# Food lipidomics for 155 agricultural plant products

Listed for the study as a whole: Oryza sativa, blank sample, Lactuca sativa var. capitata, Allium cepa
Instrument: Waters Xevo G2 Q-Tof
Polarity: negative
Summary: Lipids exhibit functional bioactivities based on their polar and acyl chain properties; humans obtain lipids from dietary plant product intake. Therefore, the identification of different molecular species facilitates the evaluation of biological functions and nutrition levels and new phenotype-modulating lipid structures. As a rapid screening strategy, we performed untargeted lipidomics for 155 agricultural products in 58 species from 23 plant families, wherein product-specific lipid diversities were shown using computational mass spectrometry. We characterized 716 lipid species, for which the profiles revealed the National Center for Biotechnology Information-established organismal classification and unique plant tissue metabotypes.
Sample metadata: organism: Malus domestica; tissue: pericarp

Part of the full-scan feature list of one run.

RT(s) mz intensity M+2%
5 221.846 7.3e2 -
7 221.842 6.6e2 -
8 219.846 9.5e2 -
14 404.106 5.8e3 -
14 683.222 2.6e3 -
14 341.110 4.0e4 -
14 387.115 3.0e3 -
14 865.198 2.2e3 -
14 100.934 1.5e3 -
14 158.977 1.4e3 -
16 433.078 1.4e5 5
16 463.089 1.0e5 7
16 447.094 4.9e4 -
16 289.073 2.1e4 -
16 181.073 1.9e4 -
16 431.063 1.8e4 -
16 461.074 1.7e4 -
16 353.089 1.6e4 -
16 435.129 1.4e4 -
16 351.073 1.2e4 -
16 173.010 9.0e3 -
16 301.036 7.8e3 -
16 191.057 7.8e3 -
16 609.143 7.8e3 -
16 179.057 7.5e3 -
16 445.080 6.6e3 -
16 143.000 6.6e3 -
16 113.025 4.9e3 -
16 577.136 4.2e3 12
16 300.027 2.9e3 -
16 131.035 2.8e3 -
16 101.025 2.6e3 -
16 567.168 2.3e3 -
16 161.046 2.0e3 -
16 868.165 1.8e3 -
16 498.127 1.8e3 -
16 775.196 1.2e3 -
16 608.132 1.0e3 -
16 789.215 7.2e2 -
18 897.173 4.3e3 -
18 881.180 2.1e3 -
18 787.171 1.5e3 -
18 899.195 9.6e2 -
18 817.180 7.9e2 -
21 180.841 1.8e3 -
21 176.845 1.8e3 -
21 505.102 1.1e3 -
21 417.081 1.0e3 -
21 801.184 6.8e2 -
22 133.015 4.7e3 -
22 178.842 3.4e3 -
22 147.030 2.4e3 -
22 115.004 1.4e3 -
22 567.099 1.2e3 -
24 102.950 7.5e2 -
24 146.939 7.2e2 -
24 180.922 6.4e2 -
28 161.047 6.6e2 -
30 133.014 6.9e3 -
32 433.076 9.3e2 -
33 176.843 1.3e3 -
33 134.017 6.8e2 -
34 331.950 1.1e3 -
34 275.028 6.8e2 -
36 487.342 1.3e3 -
37 503.336 1.4e3 -
37 501.323 3.7e3 -
37 147.030 3.2e3 -
39 559.281 1.0e3 -
39 115.004 2.7e3 -
39 180.841 8.2e2 -
40 489.357 9.8e2 -
40 485.326 8.3e2 -
41 489.363 1.1e3 -
41 503.331 9.7e2 -
42 487.340 2.1e3 -
42 331.945 1.0e3 -
43 331.950 1.1e3 -
45 489.357 9.4e2 -
45 320.715 6.4e2 -
46 488.348 1.1e3 -
47 331.946 9.1e2 -
50 501.324 4.8e3 -
55 176.844 1.2e3 -
55 534.351 1.4e3 -
55 490.354 1.1e3 -
56 997.665 7.2e2 -
56 674.282 7.0e2 -
57 488.346 3.2e4 -
57 471.347 1.6e3 -
58 180.841 9.3e2 -
58 1518.969 6.5e2 -
60 533.350 3.5e3 -
60 474.363 1.2e3 -
60 1163.624 9.9e2 -
61 487.343 8.9e4 -
61 975.692 9.8e3 24
61 489.349 6.5e3 -
61 523.327 7.2e2 -
62 1162.627 7.5e2 -
62 674.259 7.0e2 -
63 180.839 6.8e2 -
64 178.842 1.9e3 -
64 474.371 8.1e2 -
64 473.362 3.7e3 -
65 649.372 6.8e2 -
66 488.339 2.1e3 -
67 1514.919 9.1e2 -
68 485.327 1.5e5 -
68 972.663 1.5e4 9
68 581.360 1.2e3 -
68 597.349 9.5e2 -
68 629.201 6.9e2 -
69 993.639 1.9e3 -
69 585.257 1.2e3 -
69 597.357 8.7e2 -
69 1172.612 6.2e2 -
70 485.501 1.5e3 -
70 1511.909 1.3e3 98
70 1158.595 1.1e3 -
71 486.330 5.5e4 -
71 971.660 2.2e4 -
71 531.333 3.7e3 -
71 570.308 9.6e2 -
71 1061.563 7.6e2 -
73 989.670 8.9e2 -
73 489.339 6.2e2 -
74 469.330 1.2e3 -
74 731.359 6.9e2 -
75 504.341 2.2e3 -
75 635.392 7.4e2 -
77 503.337 5.9e3 -
78 649.370 8.3e2 -
78 696.369 1.2e3 -
78 633.379 7.5e3 -
78 176.842 1.2e3 -
79 679.384 6.4e2 -
79 697.379 6.3e2 -
87 732.357 6.7e2 -
88 471.348 3.8e4 8
88 633.379 1.5e4 13
88 696.373 2.3e3 -
88 669.356 2.1e3 33
88 1105.737 1.4e3 35
88 158.974 7.6e2 -
88 943.703 1.8e3 31
88 517.354 1.5e3 -
90 180.841 1.3e3 -
91 474.361 6.9e2 -
92 469.333 7.1e3 -
93 100.932 6.1e2 -
93 487.342 5.5e3 -
96 147.031 1.2e3 -
97 634.186 6.8e2 -
98 632.187 6.6e2 -
100 635.398 1.6e3 -
100 666.062 1.5e3 12
102 469.334 4.2e3 -
103 1131.640 6.9e2 -
103 571.269 6.4e2 -
103 176.844 1.4e3 -
104 1469.987 1.2e3 79
105 471.349 7.9e4 7
105 943.705 1.2e4 23
105 517.356 3.6e3 -
105 965.681 2.5e3 -
106 339.199 6.4e2 -
109 485.284 1.9e4 8
113 158.975 6.4e2 -
113 134.015 6.9e2 -
113 176.841 1.2e3 -
114 331.945 6.1e2 -
115 633.380 2.4e3 -
115 471.349 3.7e3 -
116 487.344 3.5e3 -
116 457.331 7.8e2 -
117 634.388 1.2e3 -
117 473.360 9.6e2 -
117 158.974 1.0e3 -
119 506.297 1.3e3 -
119 100.934 1.3e3 -
119 630.177 1.0e3 96
119 479.278 2.9e3 -
119 913.642 2.5e3 -
119 443.303 2.5e3 -
119 279.233 1.2e3 -
119 481.278 1.0e3 -
119 565.369 7.8e2 -
119 607.382 6.5e2 -
120 469.333 8.8e4 8
120 939.674 7.1e3 -
120 588.383 9.3e2 -
120 569.256 7.2e2 -
121 180.840 1.1e3 -
121 961.659 9.5e2 -
121 606.392 9.5e2 -
121 516.342 9.4e2 -
121 556.369 8.1e2 -
121 583.372 7.8e2 -
122 595.375 7.1e2 -
123 1087.732 7.9e2 -
126 653.363 8.7e2 43
126 778.233 7.6e2 -
127 617.386 4.3e4 12
127 1235.781 1.3e3 47
129 550.358 1.0e3 -
130 610.373 1.0e4 6
130 550.351 1.1e3 -
133 453.338 2.8e3 -
134 401.087 7.0e2 -
135 469.332 6.4e2 -
136 115.007 8.8e2 -
136 501.354 1.5e3 -
136 618.191 1.5e3 -
137 616.196 1.2e3 -
138 445.319 1.6e3 -
138 178.842 1.7e3 -
138 158.975 7.1e2 -
139 481.297 1.2e3 -
139 508.313 1.1e3 -
139 1099.662 1.0e3 -
139 994.641 6.8e2 -
139 901.680 5.3e3 -
139 524.345 6.9e2 -
139 1020.734 6.9e2 -
141 934.703 4.2e3 -
141 115.003 2.2e3 -
141 1422.000 1.1e3 -
141 600.249 7.4e2 -
142 455.354 3.8e5 6
142 911.715 8.2e4 23
142 501.359 1.5e4 -
142 133.014 4.4e3 -
142 599.231 1.4e3 -
142 147.029 1.4e3 -
142 557.298 8.7e2 -
143 555.282 2.1e3 -
143 556.285 1.3e3 -
143 523.342 1.2e3 -
144 933.696 6.8e3 -
144 1423.996 1.2e3 78
144 949.679 8.0e2 -
147 616.199 1.3e3 -
152 180.842 7.8e2 -
154 619.393 7.7e2 -
155 197.810 7.3e2 -
156 617.386 5.5e3 -
156 115.004 8.7e2 -
157 180.842 7.6e2 -
158 455.352 2.0e3 -
158 453.339 7.7e3 -
161 158.976 9.3e2 -
161 279.234 6.8e3 -
162 180.841 7.8e2 -
163 178.842 1.4e3 -
163 109.043 7.5e2 -
163 147.030 6.4e2 -
166 176.846 9.7e2 -
168 176.843 1.2e3 -
169 197.807 6.4e2 -
170 320.714 6.6e2 -
170 158.977 8.2e2 -
173 601.389 7.1e3 -
174 255.232 1.5e3 -
174 180.841 1.0e3 -
175 178.843 1.7e3 -
175 603.398 7.4e2 -
177 587.412 3.2e3 11
178 109.041 7.4e2 -
178 199.804 6.1e2 -
178 497.362 1.1e3 -
179 281.250 2.9e3 -
181 177.913 7.4e2 -
181 147.030 7.4e2 -
181 277.219 6.2e2 -
181 195.815 7.0e2 -
184 176.845 1.1e3 -
185 195.815 6.8e2 -
185 1235.793 1.1e3 -
185 115.003 6.2e2 -
186 1235.770 6.3e2 -
186 180.840 8.5e2 -
187 279.233 9.1e3 -
188 147.030 7.6e2 -
191 619.423 2.6e3 -
191 176.842 1.4e3 -
191 158.976 1.3e3 -
191 341.307 7.1e2 -
193 837.483 4.1e3 -
193 838.481 1.7e3 -
195 158.975 1.2e3 -
195 280.239 9.7e2 -
195 197.807 8.8e2 -
196 279.232 5.1e3 -
196 281.245 6.5e2 -
196 607.423 1.0e3 -
197 178.842 2.0e3 -
198 176.844 1.0e3 -
198 133.015 1.6e3 -
201 283.264 2.6e3 -
203 281.249 9.3e3 -
203 839.496 2.5e3 -
204 621.437 2.9e4 10
204 611.410 5.9e3 47
205 856.515 7.8e2 -
205 638.421 6.3e2 -
207 106.042 7.2e2 -
208 100.934 1.6e3 -
209 738.510 2.8e3 12
209 307.265 1.8e3 -
211 281.250 3.9e3 -
211 815.502 5.8e3 19
211 972.550 1.8e3 34
211 1069.604 8.7e2 -
212 981.585 2.5e4 20
212 998.575 2.6e3 25
212 1020.598 7.2e2 -
212 935.581 3.4e3 -
212 971.555 2.6e3 45
212 1095.560 1.3e3 -
212 433.366 6.1e2 -
213 831.507 7.4e3 13
213 1033.553 8.0e2 -
214 741.481 7.7e2 -
214 283.265 7.2e2 -
215 147.032 6.5e2 -
215 841.517 1.4e3 -
215 369.339 1.4e3 -
215 857.525 2.7e3 -
216 307.268 9.3e2 -
216 180.839 7.5e2 -
217 734.490 8.1e2 -
217 109.041 6.2e2 -
218 734.477 8.7e2 20
218 743.493 3.8e3 17
218 147.028 7.8e2 -
219 195.815 6.5e2 -
219 822.540 6.9e2 -
219 829.519 6.8e2 -
220 776.550 1.8e3 -
220 147.031 6.8e2 -
220 776.557 1.6e3 -
220 793.544 1.3e3 -
220 769.513 9.4e2 -
220 178.844 1.9e3 -
220 766.535 1.0e3 43
220 180.842 7.8e2 -
220 766.523 1.7e3 -
220 176.846 7.8e2 -
220 890.534 7.7e2 -
221 817.518 4.7e3 20
221 693.498 2.8e3 -
221 730.552 1.4e3 -
221 845.521 9.6e2 -
222 283.265 1.9e4 -
222 983.601 1.8e3 -
222 901.509 7.6e2 -
222 109.042 7.1e2 -
223 833.523 3.7e4 14
224 309.282 3.9e3 -
226 311.297 1.6e3 -
227 819.530 3.9e4 16
227 758.545 1.8e4 7
227 712.541 1.0e4 -
227 775.532 4.8e3 -
227 748.517 4.6e3 -
227 836.527 3.3e3 -
227 872.521 2.5e3 -
227 809.502 2.4e3 -
227 810.508 2.2e3 -
227 811.504 1.9e3 -
228 1459.061 1.0e3 -
228 774.543 6.3e2 -
229 745.505 8.8e3 11
229 824.549 4.9e3 25
229 843.530 3.1e3 -
229 825.548 2.6e3 -
229 176.844 1.3e3 -
229 180.841 6.5e2 -
230 736.494 6.1e3 -
230 765.523 1.9e3 -
231 283.266 1.1e4 -
231 859.532 2.3e3 -
232 959.598 7.4e3 17
232 847.537 2.6e3 21
232 439.419 1.6e3 -
232 951.568 7.9e2 -
232 914.596 7.7e2 -
233 309.281 2.9e3 -
233 949.570 1.2e3 -
233 686.484 6.6e2 -
233 695.517 2.5e3 -
233 158.977 9.3e2 -
233 115.004 7.4e2 -
233 977.587 7.1e2 -
234 976.587 1.8e3 -
234 742.551 9.6e2 -
234 109.040 6.9e2 -
234 461.401 1.5e3 -
234 857.521 7.7e2 -
